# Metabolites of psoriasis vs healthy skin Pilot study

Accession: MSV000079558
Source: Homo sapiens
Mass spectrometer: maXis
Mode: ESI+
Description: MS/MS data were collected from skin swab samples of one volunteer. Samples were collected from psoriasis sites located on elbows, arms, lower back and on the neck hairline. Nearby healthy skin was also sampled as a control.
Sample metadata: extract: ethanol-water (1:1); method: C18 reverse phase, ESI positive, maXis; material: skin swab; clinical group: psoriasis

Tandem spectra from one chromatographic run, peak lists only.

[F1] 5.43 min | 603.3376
112.0455 54
127.0848 41
131.0688 40
153.0967 63
156.0775 62
167.1053 39
193.1182 44
231.1031 48
233.1661 52
241.0728 53
266.1611 52
274.1071 50
279.2456 46
290.2277 41
301.0939 39
314.9653 51
319.2487 41
321.1590 55
335.0759 47
347.1773 44
351.2185 47
360.6627 55
371.2230 45
375.1786 59
387.0147 43
415.2361 100
443.2130 43
535.3294 50
541.2978 44
547.2714 39
549.3242 44
585.3295 52
587.3464 56
592.6628 53
601.4061 40
603.3438 99

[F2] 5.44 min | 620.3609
115.0791 54
121.1037 69
139.0758 87
175.1496 47
207.1095 57
215.0168 62
227.1285 100
231.1065 55
245.0648 51
247.9425 51
248.9295 52
265.1017 51
279.1194 46
294.1900 60
295.1797 53
308.1371 89
327.1037 46
391.2578 53
401.2655 60
415.2310 53
416.2241 46
427.2754 62
439.2460 46
444.2976 61
451.9144 70
468.2407 55
496.2427 52
533.6427 73
553.1281 55
569.3568 58
570.3771 75
574.3388 52
582.3417 82
588.3345 70
591.3859 48
618.3560 49

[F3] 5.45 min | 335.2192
86.0990 18
105.0784 19
112.9881 21
113.0959 23
147.1200 8
159.0420 17
164.1211 29
168.9491 25
173.0956 19
181.1407 18
215.1772 25
230.1073 18
234.1446 16
244.0979 18
253.7325 22
268.9674 18
275.2054 17
290.1702 23
291.2311 19
296.0992 20
298.1793 25
303.1983 20
317.2769 11
318.2159 5
319.2097 14
332.7946 12
335.2212 100

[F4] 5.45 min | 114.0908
91.5392 27
103.5071 18
114.0907 100

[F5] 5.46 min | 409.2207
109.0586 17
111.0901 12
115.1153 22
121.1059 17
135.0796 16
147.0332 12
147.0766 15
167.0758 16
168.2006 16
175.1128 18
192.9967 9
197.9802 21
225.1077 16
227.1285 14
238.0483 14
257.0428 16
268.0911 15
269.1142 15
273.1033 15
275.1976 17
287.1675 19
304.2273 14
305.1885 15
313.2073 17
323.2694 21
342.2500 18
343.8111 32
352.2854 12
354.2021 15
355.2805 16
358.2468 14
387.2064 10
390.1812 16
391.2932 10
407.2812 19
409.2218 100

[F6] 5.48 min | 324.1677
107.0480 27
133.0655 25
149.0943 23
151.0783 30
151.1109 20
153.0820 26
161.0585 33
163.1106 22
175.0733 28
176.0842 100
177.0887 29
179.1130 26
180.0934 31
185.0984 28
203.1151 33
215.1014 27
225.1465 29
227.1092 33
230.1284 24
236.1138 24
250.0946 18
264.1477 26
267.1028 32
271.1858 24
275.1152 21
276.9648 27
277.1071 16
277.1799 18
286.0603 8
287.1609 11
291.1294 27
292.1342 27
305.1573 15
307.2444 21
322.2037 26
324.1669 80

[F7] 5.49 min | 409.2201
127.0781 64
153.0869 68
155.0387 94
158.9869 93
207.0667 72
223.0930 78
226.1051 85
257.1608 75
293.2021 65
298.1724 68
323.2680 68
326.1696 91
333.1175 70
333.1610 68
335.1852 58
335.2180 83
340.2816 72
341.1660 74
349.2510 57
350.8839 59
351.1744 85
353.1964 75
353.8580 55
360.2702 81
362.1480 61
372.1736 75
389.0551 91
389.1256 88
392.2652 85
393.3329 72
402.7125 100
403.1993 57
407.1569 71
407.1849 71
407.2368 62
407.2892 64

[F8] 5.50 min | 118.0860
118.0856 100
118.1093 21

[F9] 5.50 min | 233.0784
135.0865 23
138.0556 32
152.0777 24
157.0253 5
169.9506 23
177.1205 20
190.0996 15
202.1248 19
205.0805 21
209.0136 7
214.8508 14
217.1150 24
223.0277 7
225.1227 18
233.0799 100

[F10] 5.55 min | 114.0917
97.0304 15
114.0916 100

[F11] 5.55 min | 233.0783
84.9592 31
125.0336 30
151.9772 45
201.0945 44
208.9791 43
209.0941 68
216.0500 26
218.1003 41
220.9840 53
233.0785 100

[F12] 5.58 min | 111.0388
86.1379 5
87.5030 36
97.0246 8
98.5101 100
99.0144 8
99.5328 75
108.5383 50

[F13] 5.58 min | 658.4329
121.0601 11
123.0808 15
165.0164 10
178.9961 9
205.0891 10
215.1074 9
219.0909 12
220.9221 14
233.1026 12
242.2443 10
255.1660 11
257.1801 9
271.1467 12
306.2733 9
308.2981 48
309.2965 15
315.2020 12
326.3032 16
327.3234 14
335.2546 11
337.1067 15
342.1694 12
342.7212 10
344.3156 100
345.3229 14
349.2550 11
375.0981 10
429.1970 13
430.2354 10
443.0670 16
455.3062 13
514.2188 12
521.8019 10
623.4805 10
639.4459 11
644.3918 11

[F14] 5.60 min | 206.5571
95.0472 22
105.0321 100
105.9054 17
106.0385 20
106.0896 11
127.9874 22
160.9926 20
161.9914 13
165.9958 16
167.9636 13
177.0068 22
179.0041 25
179.1503 6
180.0001 19
195.0500 66
195.0875 9
195.8380 8
196.9244 8
197.0111 37
198.0139 20
204.0559 47

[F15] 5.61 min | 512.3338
104.1102 86
107.0912 49
109.0981 42
149.0626 83
179.0013 40
184.0769 88
191.1289 37
200.1485 33
201.1199 41
209.0223 35
249.0363 34
301.1389 30
315.1454 31
334.0934 77
342.0847 32
353.1667 40
353.8545 32
355.1653 43
356.1167 33
356.1693 44
357.1727 56
361.2521 34
371.0777 31
383.1024 32
390.2756 39
436.2641 44
445.4132 33
447.2738 31
468.2238 30
477.3312 33
479.3399 36
494.3156 42
495.2994 37
497.2754 31
510.2997 35
512.3294 100

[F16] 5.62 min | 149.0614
105.0344 15
106.0392 1
149.0604 100

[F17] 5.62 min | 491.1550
105.0325 16
121.0972 5
149.0577 37
150.0607 10
151.0376 6
160.9944 8
161.9889 5
167.1401 5
171.1137 6
173.0827 7
179.0022 5
197.0109 6
215.0245 8
217.0828 5
227.0508 5
228.1154 6
246.0930 5
265.1310 5
271.1793 5
285.0682 5
286.0739 7
287.1778 5
320.2727 5
334.0953 100
334.2652 5
335.0936 9
336.1031 6
337.1186 6
346.0672 5
353.0770 5
371.0791 20
389.0966 9
390.1107 7
475.1058 9
476.1090 11
491.1589 5

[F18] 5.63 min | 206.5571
105.0316 100
106.0446 16
106.0651 15
115.0770 12
160.9002 19
160.9986 20
166.0009 17
179.0047 25
179.0306 19
189.1853 11
195.0070 13
195.0504 67
197.0088 21
204.0569 48
204.9695 22

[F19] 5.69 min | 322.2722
108.0810 67
109.1044 54
155.1329 60
162.0623 55
163.0711 37
164.0754 56
205.1546 30
226.9759 63
246.7858 57
270.1949 70
277.1503 46
279.1861 59
280.2167 66
280.9060 38
303.2885 55
305.2304 60
306.2732 76
309.0383 27
322.2680 100

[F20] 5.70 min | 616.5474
87.0202 46
123.0455 45
133.0839 44
137.1322 75
149.0992 52
152.0778 40
153.0723 41
177.1073 71
181.0552 45
185.1358 41
206.0839 54
217.1414 59
226.1411 55
227.1267 80
233.1025 66
243.1548 40
249.1305 51
258.1917 62
283.2900 44
293.2057 41
300.2885 100
305.9706 59
306.2906 50
339.2228 43
370.2549 54
375.1789 55
389.2278 55
407.2132 41
413.2650 73
425.2482 49
439.2630 45
526.3299 55
543.3769 42
555.3890 46
556.3264 42
582.4094 55

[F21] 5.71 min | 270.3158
97.1010 9
127.1163 10
133.1046 21
137.1346 10
139.1486 11
152.8142 11
158.1884 7
182.1187 15
207.2185 7
211.1229 11
217.1913 10
225.0364 12
225.1527 10
239.1017 13
250.1451 14
251.1963 14
253.2169 14
265.1278 10
270.3138 100

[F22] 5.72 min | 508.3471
75.0714 33
95.0841 50
123.0786 53
159.1099 44
167.1042 84
173.1115 47
174.1331 45
189.1143 47
189.1389 40
189.1580 52
191.1454 43
193.1599 40
229.0984 39
231.1521 41
241.0268 41
279.1928 34
301.1529 46
310.1192 44
323.1754 47
337.1063 50
365.1422 38
369.1847 35
371.2272 37
399.2292 100
399.2447 49
399.2511 84
439.3215 49
448.4646 34
465.2220 34
473.2911 42
473.3570 34
485.0543 35
487.3732 53
490.2080 35
493.3159 34
498.4866 49

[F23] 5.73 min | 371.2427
81.0730 20
97.1029 12
98.1026 10
101.0943 12
107.0892 15
111.0818 10
125.0949 32
126.8855 12
127.1125 24
133.0816 10
151.8866 14
154.9324 13
165.1262 10
170.0984 18
171.1120 18
172.1111 13
181.1756 13
201.1622 11
213.1583 14
227.0568 12
227.1271 14
228.1605 11
234.1965 14
235.1405 10
245.0681 10
253.1472 13
255.2297 23
268.2769 12
310.1261 15
313.2039 9
319.2241 14
331.6716 12
337.2387 10
349.1537 12
352.7298 13
371.2446 100

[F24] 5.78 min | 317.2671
82.9718 52
93.0729 54
109.1002 100
111.0964 68
111.1144 62
113.1340 55
121.0994 63
126.1018 74
135.1074 59
139.1157 60
140.1446 56
149.0603 54
153.1263 63
153.1657 65
155.1031 51
161.1373 54
189.1082 54
193.1957 73
195.1375 79
200.1231 54
219.2144 53
225.1227 65
239.1723 54
254.2541 60
263.2364 65
264.2399 60
266.1353 65
272.7890 76
272.9204 55
280.2299 62
281.2159 60
282.2469 54
297.1539 73
298.3210 84
299.2564 87
300.2585 59

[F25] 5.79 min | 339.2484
147.0670 16
149.0239 4
162.1027 13
197.0779 18
205.1517 10
206.1209 9
216.1261 11
250.0632 13
273.2259 8
275.1648 12
279.1926 7
280.2599 10
284.2845 11
288.2130 12
297.0168 5
301.0630 7
302.2715 7
305.2372 7
311.2824 18
315.1842 13
323.2109 15
328.1041 12
337.0587 4
337.1045 39
337.2305 31
337.2631 10
339.2506 100

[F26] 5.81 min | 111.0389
88.0226 100
90.0051 48
99.0152 68
109.0379 45

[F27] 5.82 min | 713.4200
115.0706 41
121.0666 53
171.1033 36
175.1340 44
177.0518 53
190.0449 44
215.1278 34
235.1649 40
247.2076 41
248.1024 44
286.1422 41
294.2142 33
373.2335 57
376.2077 40
385.2065 38
389.2729 45
425.2564 44
454.7464 37
456.2908 42
497.2578 36
517.2751 38
520.7624 38
521.2751 47
542.2978 35
552.3480 50
569.8175 56
611.5111 37
622.3939 35
633.2775 38
659.4412 34
673.3328 39
709.3542 35
710.3764 38
711.3919 100
711.4460 66
713.4192 68

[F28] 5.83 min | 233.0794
151.0743 23
153.1240 26
158.0085 56
173.0200 22
183.9072 46
196.2333 17
198.0504 47
233.0791 100

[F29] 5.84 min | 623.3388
125.0908 53
169.0914 50
174.1200 73
192.1445 42
193.1239 50
237.1630 52
247.0890 52
261.1517 42
270.1884 63
275.1946 45
292.9301 52
301.0114 42
317.2135 55
319.2384 42
324.2891 65
334.2217 60
339.2449 41
343.1630 42
351.2567 46
357.2019 46
393.2741 56
394.2485 42
418.2637 42
444.9772 44
507.3135 48
514.2820 42
522.9515 41
523.3561 43
535.3255 41
546.1146 41
578.2767 53
602.4164 56
620.3524 88
621.3552 100
621.3948 63
623.3475 77

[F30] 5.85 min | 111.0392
77.9983 69
87.0257 100
88.0226 73
96.0090 75
99.0144 64

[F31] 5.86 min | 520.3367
104.1071 31
105.1132 12
123.1160 11
124.9959 10
153.0058 11
184.0738 65
186.0783 15
201.1256 11
252.1581 13
256.9729 10
258.1054 13
274.9308 13
285.0862 11
300.1875 16
302.2992 12
324.2375 12
337.1609 14
347.2183 13
349.1806 11
377.2417 15
380.2478 14
388.2009 15
430.3136 13
442.0590 11
449.2983 13
451.5022 19
462.2979 11
470.1055 21
498.5707 12
502.3152 12
503.3672 10
507.4903 14
513.7724 13
518.2823 15
518.3143 14
520.3373 100

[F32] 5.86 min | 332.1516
102.0520 25
117.0387 27
129.0601 24
149.0594 100
150.0637 27
151.1060 23
151.1989 21
156.1124 20
156.8884 16
158.1333 27
187.1047 19
189.0595 27
199.0195 21
202.9679 22
221.1969 18
233.2270 21
262.2289 11
274.1633 21
279.2392 20
285.2037 18
295.1150 23
297.8500 9
298.8973 14
315.1208 27
315.1984 11
322.7286 31

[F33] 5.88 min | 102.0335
79.3401 20
79.4429 14
96.2097 5
97.0265 100
99.5297 60

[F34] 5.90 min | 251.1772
119.0280 25
154.0701 33
171.1555 7
179.1105 24
191.1827 25
195.1160 100
223.1557 21
230.1136 24
233.0238 14
233.1452 27
251.1794 95

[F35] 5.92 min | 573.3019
93.0768 24
97.0991 17
120.0800 25
125.0938 16
134.8904 18
145.0443 16
156.0157 17
169.1251 18
177.1180 18
221.1320 16
225.1140 16
239.0895 17
243.1705 16
245.9996 18
261.1004 18
279.2162 27
285.2308 22
293.2195 23
301.2200 17
313.2720 100
313.3308 18
314.2773 17
315.2747 27
345.1546 16
369.2651 17
371.2421 17
393.2309 18
461.1193 17
475.1798 19
493.2852 18
511.7831 21
514.3453 20
531.5057 23
537.2979 28
555.3093 20
555.3218 26

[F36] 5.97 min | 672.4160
91.0397 30
99.0440 35
109.1002 39
125.0981 33
133.1022 30
145.0478 32
149.0918 33
176.1377 31
179.0997 30
181.0685 33
183.1018 33
189.0677 34
197.1197 34
201.1283 33
205.1346 31
215.1452 36
217.2380 31
239.2373 31
299.1757 31
309.2269 35
313.2718 92
315.2901 31
331.2829 100
360.2100 36
361.2029 37
363.2687 34
366.7020 39
387.1596 35
537.3185 31
619.4214 36
625.2983 38
639.4327 94
653.4092 30
654.3306 34
657.4381 57
670.4013 32

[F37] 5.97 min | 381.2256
85.0637 82
123.0807 56
137.0972 48
168.1078 42
177.1575 47
197.1420 57
209.1200 47
227.1316 60
229.0651 40
233.0205 61
239.1754 62
242.2504 19
249.1492 40
251.9340 79
255.9286 35
323.3002 41
332.2220 32
345.1690 41
345.2651 37
347.2071 31
348.2636 77
356.2104 38
361.2407 47
365.1619 34
367.2123 46
379.1902 75
379.2366 100
379.2947 53

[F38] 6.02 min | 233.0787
97.9904 41
148.1080 41
149.9378 38
213.9252 43
216.2430 14
217.1121 62
233.0792 100

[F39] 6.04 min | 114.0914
113.9665 22
113.9984 14
114.0912 100

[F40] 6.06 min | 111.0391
77.9948 25
87.0053 66
99.0124 100
100.0338 88
106.0303 58
111.0378 75
